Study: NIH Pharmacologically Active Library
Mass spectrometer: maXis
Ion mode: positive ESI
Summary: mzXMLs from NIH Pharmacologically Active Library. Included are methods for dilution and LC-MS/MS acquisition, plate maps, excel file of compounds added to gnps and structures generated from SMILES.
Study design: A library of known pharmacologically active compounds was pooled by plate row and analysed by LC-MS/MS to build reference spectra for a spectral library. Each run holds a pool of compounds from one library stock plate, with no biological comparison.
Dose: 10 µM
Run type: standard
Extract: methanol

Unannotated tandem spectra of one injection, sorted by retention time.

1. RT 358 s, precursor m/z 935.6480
m/z 419.183 100 / 421.233 90 / 422.239 69 / 420.189 39 / 537.394 20 / 266.298 17 / 344.034 17 / 321.142 16 / 298.866 15 / 335.879 14 / 171.865 14 / 339.167 13 / 369.083 13 / 420.861 13 / 733.066 13 / 221.041 12 / 655.826 12 / 538.380 12 / 538.408 12 / 833.287 12 / 146.984 11 / 203.051 11

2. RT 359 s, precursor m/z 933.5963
m/z 419.182 100 / 420.185 42 / 599.358 17 / 421.232 16 / 269.122 12 / 768.127 12 / 839.637 11 / 537.388 11 / 541.398 11 / 321.144 10 / 331.176 10 / 418.322 10 / 540.417 10 / 834.713 10 / 401.894 9 / 418.778 9 / 539.404 9 / 426.824 9 / 602.729 9 / 412.957 9 / 640.700 9 / 835.616 9

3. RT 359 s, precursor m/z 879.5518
m/z 365.134 100 / 538.397 66 / 537.387 35 / 641.073 26 / 366.137 24 / 371.151 23 / 158.966 21 / 361.223 21 / 301.149 20 / 169.131 20 / 822.065 19 / 385.172 19 / 373.147 18 / 697.274 18 / 455.171 18 / 574.335 18 / 288.180 17 / 329.111 17 / 367.254 17 / 539.381 17 / 667.752 17 / 401.152 16

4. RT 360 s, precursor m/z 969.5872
m/z 455.160 100 / 457.149 32 / 456.158 26 / 458.158 19 / 537.395 15 / 539.400 14 / 538.404 13 / 346.827 10 / 408.786 10 / 424.286 10 / 455.213 9 / 295.870 9 / 369.205 8 / 454.899 8 / 365.726 8 / 386.772 8 / 585.151 8 / 541.394 8 / 264.130 7 / 538.378 7 / 305.155 7 / 366.137 7

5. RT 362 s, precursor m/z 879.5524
m/z 537.392 100 / 538.400 41 / 366.153 36 / 367.137 34 / 365.137 32 / 538.406 32 / 467.099 26 / 563.174 24 / 876.551 22 / 133.975 21 / 163.115 21 / 363.168 20 / 364.850 20 / 597.093 20 / 334.819 19 / 537.256 19 / 184.974 19 / 233.022 19 / 385.186 19 / 675.027 19 / 110.974 18 / 547.099 18

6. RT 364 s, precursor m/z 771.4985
m/z 537.398 100 / 686.356 83 / 234.962 82 / 519.968 82 / 185.978 79 / 567.349 76 / 714.959 76 / 243.116 70 / 537.450 65 / 408.102 62 / 483.173 62 / 538.401 62 / 375.164 59 / 394.336 59 / 186.921 58 / 391.192 58 / 462.782 58 / 539.378 58 / 271.153 56 / 567.102 56 / 738.984 56 / 322.050 55

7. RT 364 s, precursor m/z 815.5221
m/z 537.391 100 / 538.392 98 / 411.821 33 / 290.900 27 / 434.269 27 / 813.787 27 / 107.967 26 / 574.329 26 / 539.403 25 / 634.432 25 / 233.059 24 / 382.256 24 / 403.207 24 / 513.728 24 / 539.366 23 / 299.924 22 / 424.351 22 / 523.273 22 / 772.374 22 / 244.126 21 / 390.122 21 / 403.171 21

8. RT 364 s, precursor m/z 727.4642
m/z 727.457 100 / 537.395 19 / 654.328 16 / 352.913 16 / 215.126 15 / 385.771 15 / 271.157 14 / 321.975 13 / 655.365 13 / 78.873 13 / 538.401 13 / 216.111 12 / 211.067 12 / 371.150 11 / 376.959 11 / 384.006 11 / 142.058 11 / 332.104 11 / 548.320 11 / 463.240 10 / 468.891 10 / 463.112 10

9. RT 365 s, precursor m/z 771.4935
m/z 771.485 100 / 537.398 12 / 184.101 8 / 478.773 8 / 243.119 8 / 768.038 8 / 686.375 8 / 767.459 8 / 188.057 7 / 201.005 7 / 375.185 7 / 685.367 7 / 171.065 7 / 371.158 7 / 419.225 7 / 489.929 7 / 357.192 7 / 386.760 7 / 765.965 7 / 82.960 7 / 259.098 6 / 290.143 6

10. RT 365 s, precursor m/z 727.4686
m/z 387.175 100 / 518.204 88 / 287.157 80 / 463.256 77 / 184.212 69 / 403.247 69 / 258.141 68 / 408.854 68 / 618.323 68 / 323.187 63 / 603.506 63 / 185.042 60 / 724.308 60 / 271.149 58 / 537.395 57 / 641.344 57 / 320.848 55 / 407.173 55 / 434.946 55 / 461.130 55 / 642.347 55 / 396.841 54

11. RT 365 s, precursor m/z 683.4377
m/z 683.436 100 / 537.396 41 / 680.460 27 / 272.141 22 / 538.396 19 / 302.168 18 / 512.822 18 / 331.167 17 / 133.085 17 / 413.228 16 / 597.306 16 / 263.189 15 / 127.036 14 / 287.147 14 / 420.184 14 / 680.510 14 / 679.466 13 / 347.156 13 / 503.900 13 / 595.222 13 / 681.450 13 / 140.074 12

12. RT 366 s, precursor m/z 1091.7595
m/z 577.334 100 / 240.955 50 / 409.148 30 / 579.333 29 / 578.344 27 / 411.143 27 / 580.335 25 / 538.391 18 / 292.732 17 / 703.162 16 / 743.416 16 / 242.956 16 / 455.234 16 / 563.066 16 / 293.867 15 / 580.326 14 / 989.170 14 / 371.200 14 / 699.388 14 / 370.886 13 / 385.841 13 / 685.811 13
